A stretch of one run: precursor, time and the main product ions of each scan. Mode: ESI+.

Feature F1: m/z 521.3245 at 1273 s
98.985:516 155.010:55 173.021:723 176.139:45 197.075:49 247.058:999 325.847:50 329.062:43 330.844:102 514.530:48

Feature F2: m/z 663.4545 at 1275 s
131.971:31 196.922:36 439.206:166 443.435:33 450.526:31 495.266:999 551.328:757 551.413:37 607.391:754 663.453:610

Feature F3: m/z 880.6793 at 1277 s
63.972:26 98.985:156 131.933:31 173.021:374 247.058:999 599.642:30 712.793:45

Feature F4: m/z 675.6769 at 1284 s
83.086:72 113.144:65 249.114:86 321.316:199 338.341:999 356.243:71 443.519:77 661.895:101

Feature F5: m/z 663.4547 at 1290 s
51.044:35 57.071:39 197.145:41 203.053:38 439.203:263 495.266:999 551.328:802 552.328:46 607.391:703 663.453:683

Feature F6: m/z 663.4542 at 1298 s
362.055:47 439.203:215 495.196:73 495.266:999 495.338:56 551.247:52 551.329:782 607.391:635 639.379:46 663.452:719

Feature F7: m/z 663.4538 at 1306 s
262.212:44 282.738:49 383.141:57 392.214:44 439.201:254 490.441:50 495.265:999 551.328:874 607.391:716 663.452:654

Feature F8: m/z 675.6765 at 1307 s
55.968:56 70.892:59 116.869:65 132.033:65 214.055:58 219.234:67 303.304:113 321.316:115 338.341:999 365.246:67

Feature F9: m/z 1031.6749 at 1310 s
131.935:70 165.048:309 291.233:90 318.018:72 712.832:115 723.427:71 741.448:86 997.948:82 999.512:84 1031.672:999

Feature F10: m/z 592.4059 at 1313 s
62.061:999 83.086:21 95.086:30 98.985:138 109.101:28 173.021:223 247.058:77 248.063:21 346.353:22 592.406:122

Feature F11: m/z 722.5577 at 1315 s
131.939:263 274.999:244 325.906:266 350.326:294 465.428:255 483.439:523 484.437:999 599.833:283 627.483:258 712.853:347

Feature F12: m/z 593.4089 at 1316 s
62.061:999 63.064:54 98.985:149 110.896:45 145.099:39 173.021:223 247.058:94 326.171:41 420.009:43 593.404:118

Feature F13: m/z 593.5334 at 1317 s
62.061:999 63.064:54 81.070:52 95.086:40 98.985:159 173.021:313 174.025:44 175.025:54 247.058:54 248.060:35

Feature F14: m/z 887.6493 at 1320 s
176.992:94 195.003:97 267.122:22 459.379:101 521.335:125 539.350:48 613.384:984 733.647:60 864.778:23 887.649:999

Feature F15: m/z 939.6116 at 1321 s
70.929:26 80.894:24 224.248:22 304.948:165 322.961:115 340.705:28 348.928:23 639.226:34 712.804:41 939.613:999

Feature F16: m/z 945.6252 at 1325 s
119.118:48 207.848:51 292.956:456 443.507:68 443.829:72 636.570:49 638.054:50 638.437:64 712.789:103 945.630:999

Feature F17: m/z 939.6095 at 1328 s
249.266:24 286.944:24 304.949:154 322.959:110 584.720:24 613.275:25 712.253:26 751.264:26 923.639:25 939.614:999

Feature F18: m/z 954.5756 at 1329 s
302.912:92 303.920:246 320.922:539 321.928:107 333.930:82 335.910:68 443.349:57 600.229:237 618.240:143 954.580:999

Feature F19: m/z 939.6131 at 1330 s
196.993:19 203.234:17 304.949:131 322.960:120 638.311:21 642.341:20 712.172:29 923.639:23 939.614:999

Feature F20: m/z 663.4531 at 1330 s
127.007:34 383.139:44 395.257:32 439.205:226 495.266:999 551.329:778 607.390:765 637.395:40 637.669:43 663.453:726

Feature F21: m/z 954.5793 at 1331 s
303.920:267 320.922:639 321.930:111 335.909:139 338.932:115 600.219:284 618.233:148 622.831:113 712.671:76 954.579:999

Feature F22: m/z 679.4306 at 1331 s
114.903:28 455.179:133 511.243:999 567.303:253 623.365:127

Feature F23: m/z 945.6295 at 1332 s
236.905:42 292.957:418 372.176:41 374.784:41 439.947:43 454.005:47 591.313:47 712.709:68 893.487:52 945.629:999

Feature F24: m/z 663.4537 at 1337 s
57.071:32 196.962:41 197.149:34 325.725:31 439.203:203 443.132:35 495.266:999 551.328:877 607.391:737 663.453:628

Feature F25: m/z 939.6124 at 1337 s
76.907:21 249.240:25 286.941:48 304.951:183 322.961:110 463.912:31 661.861:29 712.743:46 874.950:28 939.614:999

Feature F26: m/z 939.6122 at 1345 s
70.924:36 151.145:38 304.949:191 322.959:139 331.853:39 421.053:39 637.254:41 712.748:57 939.613:999

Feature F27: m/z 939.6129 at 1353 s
110.908:61 209.795:73 304.950:141 322.959:104 443.404:84 635.404:64 638.198:78 712.701:71 830.631:70 939.611:999

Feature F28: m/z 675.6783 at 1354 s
51.907:39 97.102:58 125.132:53 241.755:46 321.314:131 325.876:54 338.342:999 638.904:51

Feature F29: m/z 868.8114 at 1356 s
107.049:178 149.059:183 167.070:152 321.314:195 338.342:999 419.351:142 497.905:86 638.526:88 712.694:113 763.296:83

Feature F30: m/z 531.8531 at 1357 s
57.071:79 107.049:999 122.907:44 149.060:980 163.111:144 164.087:47 167.071:410 205.121:49 419.351:166 443.199:57

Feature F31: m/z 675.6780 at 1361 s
70.943:61 70.959:52 196.917:46 222.907:54 321.313:136 338.341:999 380.842:49 443.235:51

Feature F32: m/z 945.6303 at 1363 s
249.166:76 277.730:64 292.957:431 443.386:85 479.289:93 638.172:71 712.814:100 781.661:161 844.007:78 945.619:999

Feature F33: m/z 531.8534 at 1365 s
57.071:66 70.956:66 107.050:801 141.144:53 149.060:999 163.112:103 167.071:388 227.269:72 419.353:132 423.224:52

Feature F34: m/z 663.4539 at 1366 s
330.140:32 415.333:32 439.205:200 443.509:33 474.419:37 495.265:999 551.328:725 607.392:732 638.223:36 663.454:628

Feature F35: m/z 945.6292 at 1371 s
110.880:73 166.154:70 197.038:93 276.737:69 292.957:375 325.754:79 443.526:78 710.840:76 712.734:136 945.625:999

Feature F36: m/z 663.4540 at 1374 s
70.965:31 70.982:28 172.110:31 319.325:37 439.203:245 491.239:32 495.266:999 551.328:755 607.392:727 663.454:686

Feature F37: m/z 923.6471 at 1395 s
94.027:34 131.899:33 270.974:102 288.984:170 443.522:35 457.308:75 652.573:33 675.674:33 697.195:35 923.647:999

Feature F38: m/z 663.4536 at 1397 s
57.071:44 165.009:38 196.997:35 325.697:37 439.202:204 495.265:999 551.328:818 552.330:39 607.390:800 663.451:608

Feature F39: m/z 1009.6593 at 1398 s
197.027:56 197.089:57 292.957:322 296.320:55 421.414:65 426.375:63 525.154:61 625.836:63 638.947:62 1009.661:999

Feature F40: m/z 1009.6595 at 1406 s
85.908:71 135.080:69 190.126:68 241.853:81 292.956:363 326.061:75 638.215:98 712.798:165 794.943:89 1009.662:999

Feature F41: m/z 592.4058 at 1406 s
62.061:999 95.086:39 98.985:133 173.021:161 174.025:35 247.058:83 265.254:30 346.352:35 451.390:33 592.404:108

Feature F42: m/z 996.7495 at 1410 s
165.128:926 289.216:300 291.232:999 307.226:954 347.259:185 655.492:257 671.487:737 712.714:115 961.713:379 979.724:521

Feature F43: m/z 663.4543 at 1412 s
120.158:33 301.707:32 392.691:40 439.205:208 454.847:35 495.265:999 551.328:703 607.391:633 638.615:47 663.453:610

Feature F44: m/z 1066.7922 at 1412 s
100.076:999 158.909:46 197.153:55 279.843:55 340.980:58 390.698:56 497.184:64 1066.792:408

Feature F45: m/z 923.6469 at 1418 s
266.131:60 270.975:118 288.986:167 343.055:54 638.070:69 638.419:56 695.161:58 860.378:56 887.784:73 923.644:999

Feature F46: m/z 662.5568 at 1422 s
69.059:48 80.058:47 265.898:53 325.920:55 443.435:53 495.266:144 551.326:135 605.548:50 607.390:156 662.556:999

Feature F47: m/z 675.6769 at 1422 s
76.960:46 83.087:49 97.102:53 197.122:58 303.304:84 305.025:48 321.316:119 338.342:999 436.000:61 638.543:85

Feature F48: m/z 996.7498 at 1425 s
165.127:394 289.216:217 291.232:999 307.227:478 347.258:165 653.476:84 655.494:300 671.488:590 961.711:317 979.724:410

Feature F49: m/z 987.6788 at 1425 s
110.842:47 270.974:118 288.985:177 495.114:43 521.339:51 746.675:45 831.916:48 834.385:46 929.453:48 987.680:999

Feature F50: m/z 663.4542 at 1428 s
124.987:34 383.142:52 439.203:265 442.935:41 495.266:999 551.247:59 551.328:724 607.391:599 637.810:38 663.450:543

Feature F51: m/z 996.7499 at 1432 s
165.128:560 289.214:189 291.232:999 307.227:488 347.258:264 653.481:73 655.494:375 671.488:710 961.711:393 979.725:433

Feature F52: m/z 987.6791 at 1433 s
197.035:62 251.200:58 270.975:156 288.988:108 637.787:75 638.161:82 712.819:68 739.695:76 987.676:999

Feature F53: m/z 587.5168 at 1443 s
65.916:65 110.865:86 210.142:71 313.273:187 314.276:148 338.338:70 406.337:71 443.270:70 552.505:167 587.517:999

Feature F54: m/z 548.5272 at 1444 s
57.071:61 71.086:40 107.049:710 149.060:999 163.112:97 167.070:512 205.123:46 419.352:538 475.415:221 548.528:46

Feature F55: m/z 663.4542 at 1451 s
76.063:32 81.092:32 154.919:35 297.949:36 439.204:236 495.265:999 551.328:699 607.390:750 637.775:44 663.454:643

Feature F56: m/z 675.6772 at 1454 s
53.893:47 62.886:55 70.941:63 97.102:89 184.862:59 303.304:101 321.316:209 338.340:999 443.080:71

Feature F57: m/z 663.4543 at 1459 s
318.150:40 326.051:43 439.203:252 495.197:63 495.266:999 495.339:63 551.328:661 607.391:688 650.114:36 663.454:649

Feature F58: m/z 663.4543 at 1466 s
57.071:35 249.306:43 303.038:36 439.202:232 443.670:47 464.041:36 495.265:999 551.329:781 607.391:675 663.453:717

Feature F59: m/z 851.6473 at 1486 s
131.930:65 198.974:438 381.767:62 560.611:67 637.000:58 637.414:64 638.607:90 712.742:91 756.452:58 851.645:999

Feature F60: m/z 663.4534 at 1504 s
223.064:70 237.079:121 299.062:53 355.070:82 439.202:247 442.940:41 495.265:999 551.328:833 607.392:758 663.453:638

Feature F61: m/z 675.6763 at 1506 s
70.936:61 97.102:68 212.202:56 303.306:120 321.315:189 338.341:999 405.966:49 638.036:52 638.441:57 638.858:51

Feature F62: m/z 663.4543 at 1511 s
131.855:35 325.670:40 439.204:251 455.277:35 495.266:999 551.328:764 551.412:34 590.254:37 607.391:719 663.453:596

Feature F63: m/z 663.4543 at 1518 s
197.124:34 439.203:205 495.266:999 540.528:41 551.330:671 607.296:44 607.391:639 627.534:39 638.636:43 663.453:711

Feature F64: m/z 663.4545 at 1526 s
164.072:32 268.981:33 399.872:37 439.201:215 441.175:36 495.266:999 551.328:727 607.392:715 639.234:35 663.454:651

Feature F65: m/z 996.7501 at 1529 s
131.905:50 165.128:103 291.232:999 307.226:72 347.257:109 522.947:57 655.491:149 671.487:468 712.676:59 979.721:467

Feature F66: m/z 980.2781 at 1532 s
91.058:209 167.055:284 225.043:294 239.095:613 299.061:999 355.070:653 359.028:506 415.036:242 429.089:701 503.107:427

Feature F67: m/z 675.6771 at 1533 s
53.056:55 135.008:61 197.008:74 197.075:65 228.945:67 303.305:148 321.315:152 338.341:999 552.020:68 635.745:67

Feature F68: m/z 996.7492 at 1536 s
70.941:45 165.128:86 291.231:999 291.262:70 307.227:105 347.258:116 593.775:55 655.495:117 671.488:275 979.724:368

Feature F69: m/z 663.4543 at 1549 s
122.965:32 193.918:36 272.795:34 383.144:47 439.205:255 495.265:999 551.328:692 607.390:744 663.452:636

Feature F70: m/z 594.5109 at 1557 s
62.061:53 131.896:42 309.326:322 310.305:732 311.313:999 327.337:491 328.340:500 426.021:46 443.265:45 536.398:45

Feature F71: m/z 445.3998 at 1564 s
62.061:465 110.899:82 177.884:67 196.883:75 197.020:67 269.130:70 321.314:119 338.342:999

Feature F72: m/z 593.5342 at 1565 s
53.907:23 62.061:407 87.106:32 196.786:35 293.802:32 309.326:413 310.310:999 327.337:493 453.405:35 495.321:34

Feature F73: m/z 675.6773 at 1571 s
65.986:58 70.062:61 197.940:84 200.909:66 249.283:90 270.955:64 303.305:110 321.314:181 326.016:74 338.341:999

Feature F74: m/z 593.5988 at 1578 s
62.061:999 98.984:105 173.021:170 224.837:75 309.325:354 310.310:837 327.337:409 339.724:70 478.777:75 593.597:576

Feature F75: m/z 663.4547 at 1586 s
57.071:47 311.315:38 383.142:42 439.202:198 495.265:999 551.328:770 607.392:646 638.984:33 660.171:35 663.453:622

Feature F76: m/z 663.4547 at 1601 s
110.879:34 258.074:36 258.187:33 325.735:38 439.202:245 443.208:35 495.266:999 551.329:808 607.392:728 663.453:680

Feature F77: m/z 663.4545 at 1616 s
179.060:34 228.093:40 250.125:37 338.844:38 439.202:255 443.171:41 495.265:999 551.328:757 607.392:716 663.454:722

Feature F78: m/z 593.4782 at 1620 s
62.061:999 98.877:68 205.004:70 279.136:74 309.326:137 310.310:150 327.336:179 437.093:83

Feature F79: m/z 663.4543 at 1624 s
57.071:42 161.921:31 197.022:40 439.203:230 442.948:49 495.265:999 503.941:37 551.328:689 607.391:659 663.453:603

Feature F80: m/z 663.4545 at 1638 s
430.400:35 439.206:176 495.265:999 551.329:672 607.391:594 663.453:585

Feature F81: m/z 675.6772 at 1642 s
83.086:78 131.977:65 132.013:62 196.934:54 288.019:57 303.305:119 321.316:151 338.341:999 632.854:54

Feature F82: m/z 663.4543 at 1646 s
93.985:37 246.969:40 319.884:36 439.203:227 495.266:999 551.329:745 584.578:43 607.391:714 638.269:40 663.454:768

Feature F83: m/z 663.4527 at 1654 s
325.895:43 383.140:52 410.299:35 439.203:180 443.418:45 495.266:999 551.329:721 607.391:804 637.787:41 663.454:671

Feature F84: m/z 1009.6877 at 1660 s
132.009:20 249.312:28 266.121:22 286.941:23 304.950:173 322.959:103 356.696:19 443.231:20 813.229:21 1009.691:999

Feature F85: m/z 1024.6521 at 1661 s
303.920:215 319.915:86 320.922:468 321.931:68 335.910:148 338.932:72 600.230:205 618.237:163 622.828:69 1024.656:999

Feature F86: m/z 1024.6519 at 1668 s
303.920:164 319.917:69 320.923:438 321.931:100 335.910:120 338.931:92 600.226:247 618.237:131 663.287:65 1024.658:999

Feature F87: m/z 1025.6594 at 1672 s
303.919:113 320.922:259 321.928:96 325.891:69 543.535:58 601.236:94 638.993:66 663.773:78 712.235:71 1025.663:999

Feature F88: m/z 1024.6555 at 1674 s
303.919:248 319.915:79 320.921:481 321.931:111 335.908:90 338.933:106 600.226:177 618.237:158 683.588:69 1024.658:999

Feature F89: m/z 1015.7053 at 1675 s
110.847:79 116.074:56 131.853:62 196.984:53 292.956:371 354.119:61 638.778:75 997.681:101 998.438:92 1015.707:999

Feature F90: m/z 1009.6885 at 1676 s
73.891:20 271.913:22 304.949:136 322.959:137 379.253:27 638.891:24 712.723:34 765.062:23 997.765:36 1009.692:999

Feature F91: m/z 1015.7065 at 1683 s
272.789:43 292.956:318 326.006:39 438.785:39 659.415:43 847.675:47 869.151:46 881.735:40 997.688:73 1015.708:999

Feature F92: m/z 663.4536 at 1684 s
57.071:45 193.072:29 196.987:30 197.106:33 439.201:195 495.265:999 551.328:769 573.227:36 607.391:778 663.454:616

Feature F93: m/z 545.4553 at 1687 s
318.793:166 336.801:96 363.789:208 381.800:272 408.785:388 426.797:673 453.781:92 471.794:475 489.807:999 503.857:137

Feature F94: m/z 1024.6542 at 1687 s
303.919:242 319.918:72 320.922:555 321.929:100 333.930:58 335.911:93 338.934:66 600.225:244 618.238:102 1024.657:999

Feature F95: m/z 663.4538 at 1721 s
57.071:55 70.928:32 414.204:29 439.202:272 443.904:31 495.265:999 551.247:63 551.328:723 607.391:699 663.453:644

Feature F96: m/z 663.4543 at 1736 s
57.071:51 131.909:36 151.187:40 350.857:35 439.202:274 495.266:999 526.355:40 551.329:776 607.391:830 663.454:784

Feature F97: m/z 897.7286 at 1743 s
66.950:44 82.079:61 93.877:53 129.147:53 173.196:53 573.386:63 638.929:69 712.718:70 743.722:137 897.727:999

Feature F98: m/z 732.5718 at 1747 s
64.985:47 200.070:999 463.385:71 476.574:75 638.187:73 732.570:475

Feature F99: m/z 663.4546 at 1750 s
326.204:39 439.202:238 442.753:47 455.467:41 495.265:999 551.328:760 607.391:771 639.000:36 651.642:38 663.453:701

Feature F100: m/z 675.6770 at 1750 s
67.994:48 97.102:54 156.138:44 159.802:50 197.181:62 303.304:150 321.316:213 325.767:55 338.342:999 638.620:48

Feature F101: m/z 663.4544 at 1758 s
197.081:30 325.717:32 439.203:225 495.265:999 551.329:684 607.391:774 618.914:33 638.899:33 663.453:676

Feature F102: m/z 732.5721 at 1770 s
196.859:62 200.071:999 280.196:66 325.932:65 527.938:61 540.049:67 638.655:87 640.261:68 712.765:80 732.573:336

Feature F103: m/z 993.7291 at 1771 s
270.975:69 288.984:138 289.216:96 291.231:170 347.258:40 655.497:33 671.485:29 745.742:50 961.714:155 993.725:999

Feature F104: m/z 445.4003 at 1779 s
61.080:55 62.061:681 87.972:73 131.891:67 170.912:73 295.006:74 295.254:72 306.958:73 338.341:999 423.124:73

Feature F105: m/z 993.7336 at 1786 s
270.975:78 288.984:134 289.216:189 291.232:330 305.249:51 347.258:47 653.480:56 671.491:93 961.713:320 993.727:999

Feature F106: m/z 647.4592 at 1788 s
70.927:47 131.910:59 197.078:55 241.274:59 249.263:65 279.873:46 338.342:73 638.503:70 647.456:999

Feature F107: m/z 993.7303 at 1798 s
270.975:75 288.984:171 289.218:60 291.233:175 305.246:43 347.261:44 671.490:52 745.739:41 961.702:129 993.728:999

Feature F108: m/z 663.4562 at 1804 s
110.916:44 324.892:44 325.764:51 351.356:43 439.202:238 495.196:73 495.266:999 551.329:783 607.392:683 663.455:733

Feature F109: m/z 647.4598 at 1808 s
90.871:68 189.005:68 196.988:71 197.188:90 325.789:89 359.834:78 372.713:71 441.288:108 535.282:72 647.457:999

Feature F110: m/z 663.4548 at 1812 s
96.873:32 131.874:33 197.087:38 439.203:216 495.266:999 551.329:699 607.392:673 637.766:33 638.486:45 663.453:665

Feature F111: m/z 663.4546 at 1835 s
326.010:36 430.497:38 439.205:175 469.338:40 495.265:999 551.328:707 607.392:692 638.105:42 644.003:40 663.453:701

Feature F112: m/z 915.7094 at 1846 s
153.893:37 197.078:44 258.303:42 330.276:38 335.140:49 591.357:41 638.721:52 712.275:51 859.690:192 915.712:999

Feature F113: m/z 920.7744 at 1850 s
70.975:58 110.890:45 117.055:999 118.058:122 196.989:81 197.252:54 243.859:48 258.820:48 323.090:48 637.421:49

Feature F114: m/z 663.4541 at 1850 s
57.071:45 153.956:46 249.255:43 325.948:42 439.204:184 495.266:999 551.328:699 607.390:709 639.128:49 663.454:614

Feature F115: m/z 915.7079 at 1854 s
302.773:38 311.937:38 326.045:50 548.078:42 637.446:44 712.708:57 859.685:343 915.712:999

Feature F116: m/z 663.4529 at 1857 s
197.095:37 383.137:50 439.203:264 443.161:34 495.265:999 551.329:802 576.590:34 607.390:727 663.453:614

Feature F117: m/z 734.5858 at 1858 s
70.992:31 110.851:36 117.071:33 175.090:32 200.071:999 214.887:35 220.058:31 426.061:34 724.776:36 734.586:432

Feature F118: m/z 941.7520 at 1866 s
219.002:71 237.013:102 325.878:64 637.796:57 638.557:58 745.736:128 825.697:257 880.768:112 923.740:64 941.753:999

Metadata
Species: Natronolimnobius innermongolicus
MS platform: Q Exactive
Material: archaeal cells, intact polar lipids
Strain: JCM 12255
Dataset: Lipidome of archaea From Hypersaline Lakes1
